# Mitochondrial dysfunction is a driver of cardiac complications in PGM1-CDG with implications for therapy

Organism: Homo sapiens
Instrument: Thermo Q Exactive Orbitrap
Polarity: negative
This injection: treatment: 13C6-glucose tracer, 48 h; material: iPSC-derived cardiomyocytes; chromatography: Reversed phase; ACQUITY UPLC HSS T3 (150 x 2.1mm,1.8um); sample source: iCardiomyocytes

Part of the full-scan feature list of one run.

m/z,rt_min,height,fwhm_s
116.929,18.75,1.5e7,2
143.071,18.79,1.5e6,44
230.140,18.79,7.1e5,29
195.150,18.80,4.7e5,41
133.014,18.87,4.9e6,51
130.944,18.95,1.3e7,25
186.114,18.95,4.2e6,34
147.030,19.01,2.0e6,12
210.150,19.02,3.0e6,24
371.291,19.04,5.2e5,25
355.259,19.04,8.8e5,28
401.338,19.05,6.2e5,27
284.223,19.08,9.7e5,27
357.275,19.08,8.1e5,28
185.082,19.09,1.1e6,32
130.944,19.10,1.6e7,3
113.022,19.10,1.0e6,82
181.009,19.11,5.5e5,36
282.207,19.14,4.7e5,28
116.921,19.17,4.7e6,94
295.202,19.19,8.6e5,23
289.101,19.19,5.3e5,17
110.025,19.27,7.0e5,23
302.051,19.28,5.2e6,23
304.058,19.28,2.8e6,22
346.057,19.28,1.6e6,19
307.068,19.28,1.2e6,22
308.071,19.28,8.5e5,22
309.075,19.28,5.6e5,22
305.061,19.29,1.3e6,23
347.060,19.29,1.0e6,20
324.075,19.30,1.2e7,23
325.078,19.30,7.8e6,23
326.082,19.30,5.7e6,23
327.085,19.30,3.5e6,23
344.050,19.30,2.4e6,20
328.088,19.30,1.7e6,23
329.092,19.30,9.2e5,22
240.051,19.30,9.0e5,23
323.071,19.31,8.5e6,23
342.043,19.31,4.2e6,19
306.065,19.31,1.8e6,23
345.053,19.31,1.1e6,19
348.063,19.31,7.4e5,20
368.153,19.35,2.1e6,9
345.275,19.36,5.7e5,28
202.026,19.40,1.7e6,24
169.048,19.40,1.4e6,68
269.013,19.40,5.7e5,16
300.126,19.40,4.7e5,34
223.020,19.41,5.5e6,40
127.001,19.41,3.7e6,69
305.022,19.41,1.6e6,18
365.031,19.41,9.4e5,12
201.025,19.42,1.3e7,27
283.028,19.42,4.3e6,17
299.005,19.42,1.9e6,24
381.009,19.42,5.9e5,16
263.012,19.42,5.4e5,19
317.976,19.43,1.3e6,45
229.057,19.43,6.0e5,19
284.028,19.43,4.8e5,12
155.002,19.44,3.2e6,180
142.020,19.44,2.1e6,77
156.991,19.44,1.4e6,43
316.978,19.44,1.1e6,39
187.010,19.44,1.0e6,19
202.987,19.44,6.2e5,34
209.004,19.44,5.9e5,35
217.003,19.45,9.1e6,37
169.012,19.45,1.6e6,70
114.934,19.45,1.5e6,115
185.043,19.45,1.2e6,67
236.992,19.45,6.3e5,20
116.921,19.46,5.4e6,17
132.923,19.47,5.8e6,60
113.926,19.47,2.4e6,283
133.924,19.47,7.5e5,110
147.030,19.47,6.9e5,3
118.927,19.49,7.9e5,114
100.934,19.50,9.6e6,150
145.062,19.50,5.3e5,87
197.043,19.50,5.3e5,70
141.092,19.51,8.7e6,29
244.155,19.51,2.3e6,28
352.157,19.51,1.3e6,49
257.150,19.51,6.2e5,27
183.027,19.51,5.8e5,60
99.926,19.54,3.3e6,210
131.944,19.54,2.6e6,124
221.139,19.54,1.1e6,61
99.082,19.55,1.5e6,27
234.976,19.56,7.5e6,54
101.934,19.56,1.1e6,140
141.092,19.58,9.4e6,4
235.973,19.58,4.0e6,81
236.971,19.58,3.0e6,72
208.950,19.58,7.5e5,68
260.186,19.58,7.2e5,45
171.066,19.61,1.7e6,36
238.108,19.63,1.5e6,23
132.923,19.67,5.9e6,72
203.129,19.67,1.7e6,71
119.035,19.68,5.6e6,129
163.040,19.69,1.2e6,31
235.979,19.69,5.5e5,63
147.030,19.73,1.2e6,12
141.092,19.75,1.2e7,10
157.087,19.75,1.1e7,32
212.093,19.75,5.7e5,135
585.048,19.77,1.9e6,13
590.064,19.77,1.2e6,12
579.028,19.77,9.8e5,13
584.044,19.77,8.9e5,13
239.090,19.77,7.3e5,28
199.098,19.79,6.5e5,32
141.092,19.80,1.3e7,3
147.030,19.80,1.4e6,6
141.092,19.85,1.4e7,3
187.098,19.88,5.0e6,23
272.186,19.88,6.7e5,44
209.079,19.88,4.9e5,19
147.030,19.89,1.4e6,4
200.166,19.91,5.7e5,98
129.056,19.92,4.3e6,230
198.113,19.98,1.4e6,39
254.103,19.99,5.2e5,22
113.097,20.00,1.3e7,8
147.030,20.00,1.4e6,7
114.092,20.00,1.1e6,65
286.238,20.05,2.0e6,43
195.100,20.05,1.8e6,19
147.030,20.05,1.6e6,5
110.976,20.05,4.8e5,79
113.097,20.06,1.4e7,6
159.122,20.08,5.4e5,104
228.160,20.11,2.5e6,125
222.150,20.11,1.0e6,38
115.040,20.12,6.1e6,273
274.166,20.13,2.3e6,34
209.067,20.13,1.4e6,103
87.009,20.15,8.4e6,181
147.030,20.15,1.6e6,3
185.129,20.15,5.3e5,33
125.097,20.19,1.5e6,34
147.030,20.20,1.6e6,8
270.207,20.20,5.7e5,65
186.114,20.21,4.4e6,23
169.087,20.21,2.2e6,37
234.976,20.22,5.7e6,30
214.181,20.22,2.6e6,111
184.098,20.22,1.8e6,30
135.045,20.22,5.7e5,24
212.075,20.23,1.2e7,6
171.103,20.23,4.8e6,28
527.001,20.23,6.2e5,43
103.040,20.30,6.5e6,381
172.106,20.30,4.8e5,25
159.103,20.31,8.6e6,91
200.129,20.31,3.6e6,24
214.108,20.33,1.8e6,38
147.030,20.33,1.8e6,4
482.961,20.34,6.2e6,31
487.978,20.34,3.7e6,32
202.108,20.34,2.8e6,120
504.943,20.34,6.5e5,34
521.984,20.35,9.1e5,42
240.124,20.35,8.6e5,71
483.965,20.38,6.9e5,28
212.075,20.39,1.2e7,6
240.124,20.40,7.6e5,3
337.285,20.40,5.0e5,35
298.238,20.42,6.1e5,21
130.944,20.43,1.5e7,2
256.228,20.44,1.6e6,23
240.124,20.45,7.5e5,10
147.030,20.47,1.7e6,8
130.944,20.48,1.6e7,3
101.024,20.49,5.9e6,188
182.119,20.50,9.7e5,62
200.093,20.50,5.2e5,112
147.030,20.52,1.7e6,14
130.944,20.53,1.5e7,17
168.067,20.55,8.8e5,63
250.108,20.56,5.9e5,24
224.129,20.58,1.8e6,61
159.103,20.60,1.4e7,17
290.197,20.64,4.8e5,26
129.019,20.65,5.9e5,101
399.322,20.70,1.4e6,46
96.960,20.72,1.4e6,46
618.921,20.72,7.0e5,21
590.926,20.73,8.1e5,21
595.943,20.73,7.4e5,22
623.938,20.73,5.7e5,24
141.092,20.74,1.6e7,2
145.014,20.76,3.8e6,81
534.953,20.76,4.8e5,11
527.971,20.77,1.6e6,41
141.092,20.78,1.6e7,3
510.002,20.78,5.1e6,17
147.030,20.78,1.8e6,6
532.987,20.78,1.4e6,39
193.026,20.78,8.5e5,28
508.999,20.79,3.1e6,17
191.020,20.86,3.4e6,33
119.035,20.88,4.8e6,19
241.105,20.88,6.4e5,31
499.412,20.90,5.5e5,17
319.212,20.91,2.1e6,12
161.109,20.91,5.0e5,18
212.075,20.94,1.3e7,31
159.107,20.94,7.4e5,3
141.092,20.98,1.0e7,3
242.140,20.98,2.2e6,18
133.014,20.99,4.3e6,86
244.939,21.00,5.4e5,30
142.124,21.01,8.5e6,15
186.113,21.01,5.0e6,24
141.092,21.04,7.9e6,5
175.061,21.04,8.2e5,97
187.117,21.04,5.1e5,23
159.106,21.05,5.8e5,3
141.017,21.07,1.1e7,8
116.929,21.11,7.7e6,8
184.098,21.15,4.2e6,19
200.859,21.17,5.7e5,31
141.017,21.18,1.1e7,7
212.075,21.19,1.3e7,21
141.017,21.21,1.1e7,2
130.944,21.23,1.1e7,4
119.035,21.23,4.7e6,191
256.119,21.23,5.7e5,76
130.944,21.25,1.1e7,16
464.105,21.26,1.3e6,66
147.030,21.31,8.3e5,19
212.075,21.34,1.3e7,5
286.238,21.35,3.5e6,29
141.092,21.36,5.6e6,3
128.108,21.36,8.7e5,19
157.087,21.38,9.9e6,5
212.165,21.44,1.4e6,27
157.087,21.48,1.6e7,16
113.097,21.48,4.1e6,20
143.071,21.48,2.5e6,19
147.020,21.48,7.6e5,566
239.090,21.48,5.5e5,17
207.012,21.52,8.8e5,12
326.196,21.52,6.9e5,26
201.113,21.57,7.5e5,17
244.155,21.59,1.6e7,16
212.075,21.59,1.5e7,36
141.092,21.59,6.4e6,15
214.108,21.59,1.1e6,35
147.030,21.59,6.7e5,2
130.087,21.59,6.1e5,55
130.944,21.63,1.3e7,23
99.009,21.64,4.8e5,9
210.150,21.69,1.4e7,23
130.944,21.70,1.3e7,3
240.124,21.71,2.6e6,18
147.030,21.72,6.8e5,5
130.944,21.73,1.3e7,4
116.929,21.74,9.8e6,19
173.082,21.74,4.6e6,17
286.165,21.75,1.9e6,24
216.124,21.75,1.8e6,15
252.124,21.75,5.1e5,34
184.098,21.80,9.5e6,14
271.155,21.80,1.1e6,19
219.143,21.80,8.1e5,177
130.944,21.81,1.3e7,2
116.929,21.84,1.1e7,4
141.092,21.84,6.0e6,13
198.150,21.84,1.1e6,28
130.944,21.88,1.6e7,8
218.140,21.89,7.5e6,181
171.103,21.89,5.4e6,19
116.928,21.90,1.1e7,10
213.132,21.90,6.8e6,15
200.129,21.90,2.9e6,31
240.070,21.90,7.9e5,12
422.203,21.90,5.1e5,15
128.108,21.93,3.3e6,16
294.132,21.94,9.3e5,14
168.103,21.95,7.0e5,23
371.254,21.95,4.8e5,14
130.944,21.95,1.5e7,5
198.113,21.95,2.1e6,40
192.139,22.00,7.9e5,23
141.092,22.01,6.0e6,19
274.166,22.01,2.5e6,24
441.297,22.01,2.0e6,13
264.137,22.01,8.8e5,20
388.270,22.01,7.4e5,21
316.176,22.01,7.1e5,32
317.207,22.02,9.8e5,21
116.929,22.03,1.1e7,10
573.116,22.05,2.4e6,13
212.075,22.08,1.5e7,10
342.227,22.08,2.1e6,17
282.207,22.08,8.0e5,28
147.030,22.09,7.9e5,24
209.118,22.09,6.6e5,19
223.145,22.11,1.4e6,21
240.124,22.15,2.6e6,5
130.944,22.16,1.5e7,5
158.119,22.16,6.8e6,180
240.124,22.19,3.4e6,25
100.077,22.19,8.6e5,28
130.944,22.20,1.4e7,7
141.092,22.22,6.3e6,20
232.155,22.22,7.6e5,23
199.097,22.22,6.1e5,24
174.113,22.22,2.8e6,17
325.249,22.22,1.4e6,22
272.186,22.23,1.5e7,18
116.929,22.27,1.0e7,9
212.165,22.27,3.4e6,19
185.082,22.27,2.3e6,16
268.119,22.27,2.2e6,17
256.155,22.27,1.2e6,34
258.171,22.27,8.5e5,21
196.061,22.27,7.5e5,12
154.124,22.27,6.4e5,17
286.238,22.28,5.0e6,24
314.233,22.29,6.1e5,16
154.087,22.35,3.5e6,16
142.087,22.35,2.4e6,24
513.428,22.35,7.6e5,13
226.108,22.35,5.5e5,59
147.030,22.35,5.5e5,4
301.257,22.36,1.1e7,19
529.422,22.36,5.3e5,26
382.257,22.37,4.9e5,17
116.929,22.40,1.1e7,11
125.061,22.40,2.7e6,42
227.176,22.40,2.1e6,28
307.111,22.40,1.7e6,13
168.989,22.40,1.5e6,10
201.124,22.40,1.4e6,16
231.171,22.40,1.2e6,18
212.979,22.40,7.6e5,12
353.280,22.40,7.2e5,16
510.329,22.41,5.2e5,19
302.261,22.43,6.6e5,10
147.030,22.43,6.5e5,5
352.157,22.45,9.1e5,88
130.944,22.46,1.6e7,7
274.129,22.48,5.1e5,31
130.944,22.49,1.6e7,3
147.030,22.54,6.4e5,5
130.944,22.55,1.6e7,7
116.929,22.55,1.1e7,23
314.269,22.55,1.0e6,16
254.085,22.55,9.4e5,18
237.161,22.59,1.0e6,16
213.124,22.60,9.0e5,14
196.134,22.61,1.5e7,19
240.124,22.61,1.7e6,2
256.119,22.64,9.8e5,15
274.202,22.65,2.3e6,32
130.944,22.70,1.7e7,14
209.166,22.71,1.5e7,19
99.009,22.71,5.0e5,76
242.176,22.73,5.9e5,23
185.129,22.74,1.9e6,17
131.035,22.74,1.6e6,15
278.176,22.75,5.0e5,17
270.243,22.76,7.6e6,19
228.160,22.77,1.0e7,21
141.092,22.77,8.8e6,15
224.165,22.77,7.6e5,19
260.150,22.78,6.9e6,14
302.197,22.78,6.3e5,27
209.129,22.78,5.7e5,17
284.223,22.81,7.9e6,17
284.186,22.81,3.5e6,13
159.103,22.82,1.6e7,28
183.103,22.83,2.6e6,14
139.113,22.84,4.9e5,11
214.145,22.89,1.2e7,14
302.160,22.89,1.5e6,14
278.116,22.89,1.1e6,12
242.140,22.91,7.6e6,16
210.077,22.91,2.1e6,13
164.108,22.91,7.9e5,16
330.155,22.91,6.0e5,12
113.061,22.93,1.3e6,16
130.944,22.94,1.5e7,5
356.207,22.94,1.4e6,16
116.929,22.95,9.9e6,5
153.056,22.95,1.0e6,16
230.176,22.95,6.3e5,24
212.075,22.96,1.6e7,50
258.134,22.96,2.7e6,17
285.254,22.96,6.0e5,31
73.030,22.97,2.4e6,4
343.259,22.97,1.6e6,14
373.083,22.99,5.2e5,9
